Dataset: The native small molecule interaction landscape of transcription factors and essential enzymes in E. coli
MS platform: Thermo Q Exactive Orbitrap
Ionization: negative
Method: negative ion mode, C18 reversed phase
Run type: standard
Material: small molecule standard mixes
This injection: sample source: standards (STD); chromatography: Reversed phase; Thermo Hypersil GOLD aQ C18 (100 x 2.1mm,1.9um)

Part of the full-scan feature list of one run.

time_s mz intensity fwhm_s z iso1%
43 357.989 4.1e5 5 - -
43 248.017 3.5e5 5 1 10
43 274.024 3.5e5 5 - -
43 375.090 2.4e5 4 - -
43 487.946 2.3e5 5 - -
43 403.981 1.9e5 5 - -
43 405.047 1.6e5 3 - -
43 276.012 1.6e5 4 - -
43 401.069 1.5e5 4 - -
43 305.973 1.4e5 5 - -
43 425.976 1.2e5 4 - -
44 549.916 1.6e5 5 - -
44 632.816 1.2e5 16 - -
45 506.835 1.3e5 15 - -
46 274.035 4.1e5 5 - -
46 403.993 2.1e5 6 - -
46 211.003 1.5e5 6 - -
51 238.956 1.2e5 26 - -
52 354.896 3.3e5 19 1 6
52 438.848 2.6e5 13 1 9
52 284.917 2.5e5 16 - -
52 266.907 2.5e5 16 - -
52 414.875 2.1e5 15 1 8
52 408.873 2.1e5 18 - -
52 344.884 1.4e5 16 - -
53 239.114 4.2e5 14 1 12
53 324.863 2.3e5 21 1 8
53 369.072 2.0e5 10 1 12
53 240.910 1.7e5 28 - -
53 312.912 1.6e5 15 - -
53 454.821 1.5e5 15 - -
53 484.854 1.4e5 15 - -
53 370.868 1.2e5 17 - -
55 170.832 3.3e5 24 1 6
58 402.020 1.6e5 9 1 23
59 288.040 2.9e6 10 1 10
59 417.998 7.0e5 9 1 13
59 292.062 3.6e5 7 1 11
59 264.067 3.2e5 9 1 9
59 272.062 2.7e5 9 1 14
59 246.056 2.2e5 9 1 9
59 342.044 2.2e5 9 1 9
59 258.007 1.4e5 9 - -
60 158.081 1.0e7 9 1 8
60 162.838 8.0e5 27 - -
60 160.841 7.3e5 28 - -
60 242.034 6.1e5 10 1 8
60 401.124 4.0e5 6 1 16
60 164.835 2.4e5 27 - -
60 168.835 2.1e5 22 - -
60 278.011 1.9e5 10 1 9
60 226.057 1.5e5 10 - -
60 531.082 1.2e5 7 1 19
60 226.069 1.2e5 9 - -
64 278.985 1.9e5 20 1 8
64 153.018 1.2e5 57 - -
68 370.924 2.8e5 8 1 9
69 240.966 8.1e5 8 1 8
69 306.977 1.4e5 7 1 13
73 197.807 1.6e5 39 - -
73 195.810 1.2e5 38 - -
75 156.995 2.4e5 49 1 8
79 150.055 6.5e5 6 1 19
79 357.104 1.2e5 40 - -
90 188.056 3.3e5 29 1 8
104 159.065 1.9e5 198 - -
107 172.097 2.8e7 10 1 9
107 302.055 2.5e6 11 1 10
107 256.050 1.0e6 12 1 8
107 429.155 7.6e5 9 1 19
107 556.254 3.3e5 6 1 30
107 432.013 2.8e5 12 1 14
107 286.078 2.7e5 11 1 19
107 292.027 2.6e5 12 1 11
107 383.149 2.2e5 7 1 15
107 419.126 2.1e5 10 1 21
107 240.072 2.1e5 11 1 11
107 367.184 1.8e5 7 1 17
107 413.177 1.5e5 9 1 26
107 297.970 1.5e5 6 1 11
107 272.022 1.5e5 10 - -
107 240.085 1.4e5 12 1 10
107 559.113 1.2e5 9 1 22
108 246.021 1.3e5 12 1 12
110 163.839 2.4e5 30 - -
110 165.836 2.2e5 30 - -
118 165.055 1.8e6 27 1 10
118 295.013 3.0e5 31 1 14
119 217.098 5.4e6 4 1 13
119 366.146 4.1e5 6 1 20
119 433.188 3.0e5 6 1 27
119 158.060 2.0e5 5 - -
126 299.104 2.9e5 6 1 20
127 231.077 8.1e6 5 1 13
127 172.039 2.9e5 5 1 8
138 224.938 1.5e5 86 - -
142 247.109 2.3e5 4 - -
150 237.026 1.8e5 6 1 8
151 350.989 4.2e5 8 1 10
152 221.031 4.0e5 8 1 8
154 364.130 1.5e5 6 1 20
158 271.109 3.1e5 4 1 15
158 341.115 1.6e5 6 - -
165 431.172 1.4e5 4 1 25
166 160.039 2.1e6 18 1 10
166 215.092 1.3e5 15 - -
171 289.998 5.9e5 18 1 12
171 243.993 4.7e5 16 1 12
171 419.956 1.6e5 18 - -
171 285.080 1.3e5 66 - -
177 171.102 4.1e5 11 1 10
179 274.072 1.8e5 11 1 18
180 285.182 5.3e5 11 1 15
182 278.915 2.3e5 79 1 5
182 438.849 1.3e5 70 - -
183 213.055 1.7e5 9 1 15
185 359.140 9.5e5 5 1 23
186 166.993 8.2e6 29 1 3
186 334.995 3.8e6 22 1 6
186 212.999 1.1e6 32 - -
186 292.098 5.8e5 4 1 21
186 338.919 1.3e5 79 - -
186 296.951 1.2e5 25 - -
187 276.919 2.7e5 79 - -
189 354.896 2.0e5 71 1 6
190 239.082 1.7e5 4 - -
192 243.018 2.3e5 5 1 10
192 299.096 2.3e5 59 1 17
193 171.102 4.4e5 8 1 10
195 257.139 1.4e5 14 1 15
196 279.018 4.4e6 8 1 13
196 383.081 1.9e6 4 1 21
196 408.976 5.7e5 9 1 14
196 487.143 5.4e5 4 1 29
196 317.062 4.8e5 6 1 13
196 263.041 4.6e5 6 1 16
196 327.163 4.3e5 10 1 19
196 268.990 4.0e5 9 1 11
196 217.048 3.9e5 6 1 10
196 373.052 3.3e5 5 1 20
196 321.111 3.1e5 4 1 21
196 513.039 2.8e5 6 1 21
196 367.103 2.7e5 4 1 25
196 251.023 2.4e5 9 1 11
196 451.068 1.6e5 6 1 23
196 185.117 1.5e5 15 1 10
196 380.982 1.4e5 9 - -
196 267.960 1.2e5 6 - -
196 313.024 1.2e5 9 1 21
197 248.078 2.4e5 8 1 10
197 347.006 1.4e5 9 1 13
198 267.066 9.5e5 5 1 18
198 197.060 1.9e5 5 - -
198 187.097 1.4e5 10 - -
199 253.050 1.3e5 5 - -
203 245.034 5.8e5 7 1 8
203 359.140 1.6e5 4 - -
203 374.992 1.5e5 7 1 13
204 285.182 4.7e5 12 1 16
207 221.082 4.3e5 12 1 13
207 341.179 3.9e5 10 1 19
207 271.061 1.8e5 6 1 14
208 386.992 5.1e5 7 1 12
208 295.077 3.0e5 6 1 11
208 229.050 1.5e5 7 1 13
209 257.034 3.1e6 6 1 10
209 339.113 7.0e5 4 1 15
209 306.125 5.1e5 4 1 18
209 247.005 2.8e5 6 - -
209 241.057 2.7e5 6 1 11
209 228.106 2.3e5 5 - -
209 229.039 2.3e5 6 - -
209 195.063 1.8e5 6 - -
209 469.070 1.7e5 4 - -
209 325.022 1.3e5 7 - -
209 358.998 1.2e5 7 - -
213 295.137 1.2e5 14 1 17
214 439.140 1.4e5 6 1 26
215 369.980 2.1e6 14 1 7
215 241.144 1.5e5 9 1 16
215 282.948 1.5e5 14 - -
216 311.975 1.8e5 14 - -
218 293.140 2.6e5 11 1 18
218 354.897 1.9e5 14 1 7
219 596.965 3.9e6 6 1 15
219 292.098 4.2e5 4 1 20
219 201.112 2.7e5 84 1 11
220 228.160 3.0e5 6 1 13
221 357.124 1.3e5 4 - -
222 285.092 1.9e6 4 1 23
223 171.047 2.7e7 5 1 9
223 205.035 7.0e6 5 1 9
223 334.994 4.6e6 6 1 11
223 269.045 1.1e6 9 1 16
223 495.032 1.0e6 5 1 21
223 319.016 6.7e5 6 1 19
223 433.061 5.2e5 5 1 20
223 324.965 4.6e5 6 1 12
223 464.951 4.3e5 6 1 14
223 402.981 3.8e5 6 1 12
223 159.047 3.7e5 5 - -
223 323.935 3.1e5 5 1 16
223 262.994 3.1e5 5 - -
223 373.037 2.9e5 5 1 14
223 304.961 2.7e5 5 1 12
223 313.112 2.6e5 54 1 15
223 655.070 2.5e5 3 - -
223 172.047 2.1e5 5 - -
223 485.003 2.0e5 5 - -
223 301.024 1.9e5 5 - -
223 479.054 1.5e5 5 - -
223 624.989 1.5e5 5 - -
223 563.019 1.5e5 5 - -
223 481.051 1.5e5 3 - -
223 264.991 1.3e5 5 - -
223 311.060 1.2e5 5 - -
224 273.023 1.0e6 6 1 10
224 265.148 8.2e5 12 1 13
224 299.129 1.4e5 17 1 17
224 306.999 1.4e5 7 - -
225 215.051 3.5e5 6 1 14
227 297.153 1.9e6 13 1 18
229 217.144 1.4e5 5 - -
231 199.133 2.1e5 8 1 12
231 297.113 1.5e5 17 1 17
232 213.149 1.4e6 6 1 14
232 249.021 2.2e5 5 - -
232 231.055 1.4e5 5 - -
233 188.034 2.3e6 4 1 11
233 259.050 2.1e6 5 1 11
233 305.082 8.3e5 6 1 20
233 389.008 3.3e5 6 1 14
233 343.144 2.9e5 4 - -
233 243.072 1.9e5 5 - -
233 197.079 1.8e5 4 - -
233 327.037 1.3e5 4 - -
233 245.070 1.2e5 5 - -
234 242.176 2.9e6 5 1 13
234 242.118 1.2e6 4 1 18
234 225.149 2.5e5 6 1 15
234 213.055 2.5e5 6 1 13
234 326.129 1.3e5 5 - -
237 311.169 4.3e6 14 1 18
237 299.186 2.7e5 9 1 19
240 234.092 3.2e5 4 - -
240 253.083 3.2e5 8 1 11
240 357.171 2.4e5 5 1 21
241 208.960 1.5e5 75 - -
241 221.081 1.2e5 6 - -
242 299.071 2.1e6 4 1 20
242 234.981 5.9e5 5 - -
242 227.165 3.2e5 18 1 15
242 256.077 1.3e5 6 1 21
243 223.028 6.8e5 4 - -
243 239.059 2.7e5 5 - -
243 329.176 1.3e5 5 - -
245 293.179 3.2e5 5 1 16
245 269.176 1.4e5 22 - -
246 207.138 6.8e5 6 1 15
247 285.092 4.0e6 4 1 22
247 311.974 1.1e6 5 - -
247 402.006 2.9e5 5 - -
247 284.084 2.3e5 5 - -
247 215.164 2.3e5 6 1 14
248 325.184 5.2e6 13 1 21
248 239.128 4.5e5 5 1 13
248 262.038 2.2e5 33 - -
248 829.346 1.5e5 4 1 37
248 591.117 1.5e5 6 - -
249 377.207 7.2e7 6 1 22
249 445.195 2.7e6 6 1 21
249 367.118 2.6e6 8 1 22
249 507.165 2.5e6 6 1 25
249 345.181 2.2e6 5 1 18
249 755.422 1.6e6 4 1 45
249 413.184 1.2e6 5 1 23
249 435.166 1.1e6 6 1 21
249 777.404 8.3e5 4 1 42
249 477.132 7.5e5 4 1 28
249 359.197 5.4e5 6 1 25
249 200.071 4.9e5 6 1 16
249 283.191 4.7e5 6 1 19
249 218.030 4.4e5 59 - -
249 497.136 4.0e5 7 1 26
249 219.027 3.6e5 56 - -
249 575.153 3.6e5 6 1 31
249 839.374 3.5e5 4 1 59
249 195.138 3.2e5 5 - -
249 491.187 3.1e5 6 1 33
249 429.133 2.7e5 6 1 19
249 671.390 2.4e5 4 1 55
249 217.034 2.4e5 27 - -
249 301.191 2.3e5 6 - -
249 529.147 2.1e5 6 1 28
249 693.371 1.9e5 4 1 48
249 637.123 1.8e5 6 - -
249 513.183 1.8e5 7 1 34
249 447.144 1.6e5 6 - -
249 217.050 1.5e5 8 - -
249 461.159 1.5e5 7 1 30
249 393.099 1.4e5 4 - -
250 293.175 9.8e6 6 1 18
250 221.154 4.8e6 5 1 14
250 236.105 4.0e6 5 1 12
250 220.146 9.7e5 5 - -
250 192.114 5.1e5 5 1 15
250 423.133 4.9e5 5 1 19
250 361.162 4.4e5 5 1 17
250 194.081 3.5e5 4 - -
250 351.134 1.7e5 5 - -
250 177.091 1.4e5 8 - -
250 261.041 1.4e5 79 - -
250 218.094 1.4e5 5 - -
250 341.143 1.3e5 63 - -
250 159.938 1.2e5 150 - -
251 160.934 3.9e5 166 - -
251 309.170 1.9e5 9 1 19
251 377.012 1.3e5 7 - -
252 267.066 2.8e5 6 1 15
252 273.065 1.4e5 7 - -
253 321.113 5.7e5 9 - -
254 339.200 3.0e6 16 1 21
255 299.071 1.5e6 5 1 20
255 305.118 4.3e5 5 - -
257 263.129 2.8e5 6 1 14
257 194.081 1.3e5 6 - -
258 291.139 2.0e5 4 - -
258 270.207 1.3e5 5 - -
259 229.180 1.3e5 17 - -
259 653.301 1.2e5 19 - -
260 263.034 1.5e5 78 - -
261 373.184 5.4e6 5 1 24
261 307.077 3.4e5 6 1 21
262 397.108 2.7e5 6 1 27
262 164.926 2.3e5 46 - -
262 243.160 2.2e5 86 - -
264 255.196 1.6e6 8 1 18
264 239.067 3.4e5 6 1 11
265 289.087 3.8e5 6 1 20
265 341.233 2.8e5 12 1 20
265 208.097 2.3e5 5 - -
265 241.180 1.7e5 29 1 14
268 157.122 2.3e6 5 1 10
268 287.081 4.5e5 4 1 12
269 257.212 1.4e5 10 - -
271 207.117 3.8e5 8 1 19
271 537.059 3.7e5 8 1 28
271 413.118 2.2e5 9 1 21
271 209.133 1.9e5 9 - -
271 411.094 1.2e5 6 - -
272 277.144 1.7e8 7 1 18
272 407.101 4.7e6 7 1 19
272 345.131 4.3e6 9 1 19
272 577.277 2.4e6 6 1 34
272 335.102 1.3e6 9 1 18
272 639.247 1.2e6 6 1 39
272 377.069 1.1e6 7 1 23
272 475.088 8.6e5 8 1 27
272 391.124 7.9e5 7 1 26
272 871.393 7.4e5 5 1 51
272 213.606 6.9e5 7 - -
272 259.086 4.9e5 8 1 10
272 396.042 4.0e5 7 1 26
272 205.159 2.4e5 7 - -
272 383.168 2.2e5 6 - -
272 623.269 2.0e5 6 1 65
272 406.072 2.0e5 6 - -
272 243.196 1.9e5 7 1 18
272 231.138 1.9e5 8 - -
272 645.264 1.5e5 9 1 40
272 877.410 1.4e5 5 1 59
272 329.232 1.3e5 12 - -
272 769.205 1.3e5 6 1 41
272 939.380 1.3e5 4 1 42
272 203.143 1.3e5 8 - -
273 233.154 1.7e6 8 1 19
273 397.072 4.8e5 8 1 19
273 707.235 3.1e5 6 1 51
273 629.219 3.0e5 7 1 40
273 465.059 1.8e5 11 1 22
273 543.076 1.6e5 8 - -
273 362.121 1.5e5 8 - -
274 269.212 4.5e5 8 1 19
274 425.102 2.6e5 10 1 26
274 459.111 1.5e5 8 1 37
274 327.253 1.3e5 9 - -
274 327.217 1.3e5 31 - -
275 229.144 2.1e6 69 - -
275 311.222 2.7e5 15 1 27
275 273.067 2.5e5 4 - -
275 305.117 2.4e5 5 - -
275 765.388 2.2e5 3 - -
275 517.264 1.8e5 4 1 34
275 330.077 1.6e5 4 - -
275 355.248 1.3e5 9 - -
276 171.138 5.3e7 5 1 11
276 285.091 1.9e6 5 1 20
276 427.236 9.8e5 5 1 25
276 533.242 9.0e5 6 1 29
276 471.272 6.7e5 4 1 26
